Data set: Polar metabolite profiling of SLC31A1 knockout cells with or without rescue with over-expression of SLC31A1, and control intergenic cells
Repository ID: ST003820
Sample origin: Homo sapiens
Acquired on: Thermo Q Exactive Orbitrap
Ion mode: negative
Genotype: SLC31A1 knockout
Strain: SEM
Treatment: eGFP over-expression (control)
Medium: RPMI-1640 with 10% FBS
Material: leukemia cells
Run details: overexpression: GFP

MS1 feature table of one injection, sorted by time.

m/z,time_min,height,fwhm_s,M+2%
295.885,11.03,2.7e5,10,-
353.054,11.05,5.2e5,8,-
516.974,11.05,3.5e6,10,-
119.035,11.05,1.9e6,11,-
392.904,11.05,1.3e6,13,-
528.459,11.05,8.0e5,8,-
547.968,11.05,7.5e5,13,-
346.010,11.05,4.2e5,10,-
197.977,11.05,3.9e5,8,-
781.456,11.05,3.0e5,8,-
449.938,11.07,9.3e5,10,-
335.043,11.07,7.6e5,11,-
134.047,11.08,2.4e6,61,-
246.919,11.08,7.3e5,8,-
149.009,11.08,6.0e5,13,-
72.993,11.08,6.0e5,22,-
289.937,11.08,5.5e5,11,-
281.464,11.08,4.8e5,11,-
558.911,11.08,4.1e5,4,-
158.925,11.08,3.6e5,11,-
311.470,11.08,3.4e5,5,-
217.035,11.08,2.8e5,11,-
549.940,11.10,9.4e5,12,-
426.982,11.10,8.8e5,11,-
561.909,11.10,3.3e5,14,-
379.033,11.11,3.4e6,18,-
546.971,11.11,1.3e6,13,-
453.033,11.11,1.3e6,8,-
378.037,11.11,9.7e5,10,-
506.027,11.11,6.7e5,10,-
452.036,11.11,5.0e5,3,-
277.037,11.11,4.8e5,10,-
179.020,11.11,3.6e5,11,-
390.956,11.11,3.5e5,14,-
198.954,11.11,3.3e5,16,-
161.009,11.13,3.2e6,13,-
376.021,11.13,1.6e6,10,-
479.949,11.13,1.0e6,28,-
264.976,11.13,3.1e5,4,-
535.038,11.15,2.7e5,11,-
191.020,11.16,3.6e6,13,-
735.980,11.16,1.7e6,11,20
135.024,11.16,1.4e6,8,-
88.988,11.16,9.5e5,8,-
103.004,11.16,6.5e5,18,-
142.999,11.16,5.2e5,11,-
367.487,11.16,3.8e5,14,-
757.965,11.16,3.5e5,10,-
423.251,11.16,3.0e5,6,-
456.993,11.18,1.7e6,16,-
407.028,11.18,1.4e6,13,-
282.020,11.18,5.1e5,10,-
307.048,11.19,1.2e6,15,-
279.053,11.19,7.7e5,22,-
105.757,11.19,5.9e5,18,-
406.031,11.19,5.1e5,10,-
154.996,11.19,3.7e5,14,-
163.113,11.19,3.4e5,398,-
422.787,11.19,2.9e5,8,-
173.009,11.19,2.8e5,14,-
228.984,11.19,2.6e5,8,-
172.955,11.21,1.2e6,38,-
415.037,11.21,8.0e5,14,-
422.057,11.21,5.1e5,11,-
422.050,11.21,3.3e5,8,-
110.991,11.21,3.2e5,8,-
135.021,11.21,3.0e5,8,-
118.015,11.21,2.7e5,11,-
423.079,11.21,2.7e5,5,-
310.988,11.24,1.6e6,32,-
228.996,11.24,1.3e6,22,-
437.019,11.24,1.3e6,11,-
135.035,11.24,1.3e6,13,-
88.988,11.24,1.1e6,6,-
157.012,11.24,8.1e5,19,-
423.061,11.24,6.9e5,16,-
134.988,11.24,3.8e5,19,-
393.047,11.24,3.3e5,13,-
121.041,11.24,3.1e5,11,-
80.012,11.24,3.0e5,14,-
457.996,11.24,2.9e5,14,-
423.087,11.24,2.9e5,8,-
587.030,11.24,2.8e5,11,-
422.984,11.26,7.8e5,19,-
423.047,11.27,1.6e6,11,-
135.025,11.27,1.2e6,8,-
426.032,11.27,1.1e6,18,-
289.115,11.27,1.0e6,9,-
422.976,11.27,4.4e5,11,-
422.793,11.27,3.8e5,13,-
306.051,11.27,3.3e5,14,-
423.121,11.27,3.3e5,5,-
295.067,11.27,3.0e5,20,-
423.261,11.27,2.7e5,11,-
178.036,11.29,4.6e5,6,-
266.052,11.29,4.4e5,13,-
392.986,11.29,2.6e5,10,-
459.001,11.32,5.9e5,18,-
392.027,11.32,5.0e5,6,-
394.043,11.32,4.3e5,12,-
